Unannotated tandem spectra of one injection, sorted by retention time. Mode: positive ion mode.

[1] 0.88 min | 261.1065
mz=153.0515 int=78
mz=185.9241 int=61
mz=195.9730 int=106
mz=202.9971 int=59
mz=226.1301 int=53
mz=243.1345 int=67
mz=250.9490 int=87
mz=261.1072 int=1000

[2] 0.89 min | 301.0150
mz=111.0405 int=22
mz=125.0207 int=25
mz=163.0379 int=23
mz=175.9370 int=30
mz=185.0615 int=34
mz=185.0778 int=36
mz=186.0866 int=112
mz=187.0893 int=35
mz=205.0867 int=21
mz=219.0364 int=29
mz=220.0546 int=30
mz=220.9832 int=26
mz=221.0587 int=1000
mz=222.0628 int=94
mz=223.0581 int=128
mz=238.9024 int=22
mz=256.0572 int=25
mz=266.9182 int=33
mz=275.9524 int=25
mz=284.1994 int=22
mz=299.0237 int=22
mz=301.0139 int=45

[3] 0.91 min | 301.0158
mz=161.0514 int=22
mz=184.0745 int=21
mz=185.0816 int=92
mz=186.0516 int=24
mz=186.0891 int=183
mz=187.0725 int=23
mz=187.0933 int=53
mz=205.0231 int=26
mz=206.0281 int=24
mz=215.0020 int=26
mz=221.0569 int=1000
mz=222.0597 int=116
mz=223.0544 int=272
mz=224.0600 int=27
mz=249.0796 int=23
mz=262.9460 int=26
mz=277.0935 int=21
mz=282.0836 int=20
mz=283.0317 int=20
mz=283.9223 int=21
mz=298.9527 int=21
mz=301.0143 int=159

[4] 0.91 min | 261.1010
mz=163.1317 int=659
mz=192.0103 int=512
mz=200.1149 int=439
mz=201.0267 int=829
mz=205.0219 int=854
mz=210.1525 int=585
mz=221.0606 int=463
mz=225.9313 int=1000
mz=233.9008 int=439
mz=243.0812 int=463
mz=243.1269 int=561
mz=250.0279 int=488

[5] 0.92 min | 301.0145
mz=89.0202 int=32
mz=96.0483 int=20
mz=108.0617 int=23
mz=131.0796 int=27
mz=163.0549 int=36
mz=168.0525 int=21
mz=177.0205 int=31
mz=181.9727 int=23
mz=185.0809 int=68
mz=186.0878 int=119
mz=198.0007 int=26
mz=201.9276 int=22
mz=204.0276 int=72
mz=209.0076 int=26
mz=220.0795 int=23
mz=221.0590 int=1000
mz=222.0607 int=124
mz=223.0555 int=131
mz=231.0627 int=23
mz=240.1322 int=61
mz=247.0921 int=33
mz=259.9430 int=31
mz=298.9146 int=22
mz=301.0135 int=183

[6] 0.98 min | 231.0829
mz=94.0613 int=591
mz=105.0143 int=264
mz=107.0461 int=482
mz=116.9598 int=273
mz=139.0077 int=245
mz=148.9756 int=300
mz=163.0076 int=236
mz=169.0305 int=245
mz=184.1131 int=209
mz=193.0558 int=182
mz=197.0019 int=318
mz=199.0624 int=236
mz=207.0280 int=273
mz=210.9677 int=191
mz=212.1020 int=200
mz=218.0657 int=300
mz=221.0566 int=155
mz=223.0615 int=191
mz=229.1038 int=173
mz=231.0792 int=1000

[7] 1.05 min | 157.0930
mz=95.0814 int=1000
mz=106.9866 int=500
mz=111.0291 int=618
mz=129.9692 int=647
mz=130.0655 int=853
mz=131.9739 int=883
mz=146.9601 int=618

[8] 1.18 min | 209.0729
mz=105.0292 int=180
mz=113.0312 int=62
mz=119.0829 int=44
mz=137.0941 int=62
mz=148.9800 int=42
mz=149.0573 int=1000
mz=150.0576 int=44
mz=184.9609 int=101
mz=186.0002 int=51
mz=191.1416 int=79
mz=209.0758 int=136

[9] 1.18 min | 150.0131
mz=105.0298 int=1000
mz=106.0335 int=184
mz=131.9223 int=118
mz=131.9993 int=228
mz=150.0126 int=287

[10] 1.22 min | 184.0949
mz=89.9374 int=64
mz=90.9455 int=91
mz=97.9636 int=114
mz=108.9514 int=77
mz=111.1135 int=84
mz=113.9627 int=128
mz=125.0617 int=94
mz=128.9349 int=74
mz=139.0711 int=77
mz=141.9549 int=701
mz=142.9575 int=70
mz=145.9240 int=84
mz=149.0565 int=91
mz=150.9273 int=67
mz=152.0185 int=101
mz=153.9561 int=81
mz=159.9685 int=1000
mz=160.9602 int=87
mz=161.8771 int=57
mz=165.0974 int=64
mz=166.0849 int=131
mz=168.0653 int=54
mz=177.9758 int=91

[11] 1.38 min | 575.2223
mz=233.0800 int=282
mz=234.0766 int=46
mz=242.0292 int=74
mz=261.1111 int=273
mz=265.0143 int=111
mz=275.1274 int=74
mz=284.8742 int=83
mz=326.2679 int=57
mz=337.1053 int=1000
mz=337.1400 int=94
mz=338.0992 int=160
mz=352.9878 int=51
mz=365.1332 int=331
mz=366.1447 int=211
mz=369.2150 int=108
mz=385.0620 int=51
mz=389.9168 int=80
mz=391.1021 int=54
mz=397.0505 int=91
mz=400.9811 int=54
mz=401.1306 int=46
mz=416.9298 int=57
mz=421.1312 int=108
mz=425.0898 int=51
mz=441.4622 int=46
mz=451.0439 int=54
mz=466.1689 int=46
mz=481.0651 int=46
mz=500.9422 int=48
mz=510.8845 int=63

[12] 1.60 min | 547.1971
mz=224.9462 int=23
mz=233.0764 int=102
mz=249.0516 int=28
mz=261.1090 int=21
mz=337.1050 int=1000
mz=338.1089 int=229
mz=339.1070 int=37
mz=383.9166 int=21
mz=390.9814 int=21
mz=434.8651 int=20
mz=452.8883 int=20
mz=453.2148 int=27
mz=470.9339 int=20

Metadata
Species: Homo sapiens
MS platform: maXis
Sample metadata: clinical group: healthy; material: skin
Dataset: DrugMetabolism
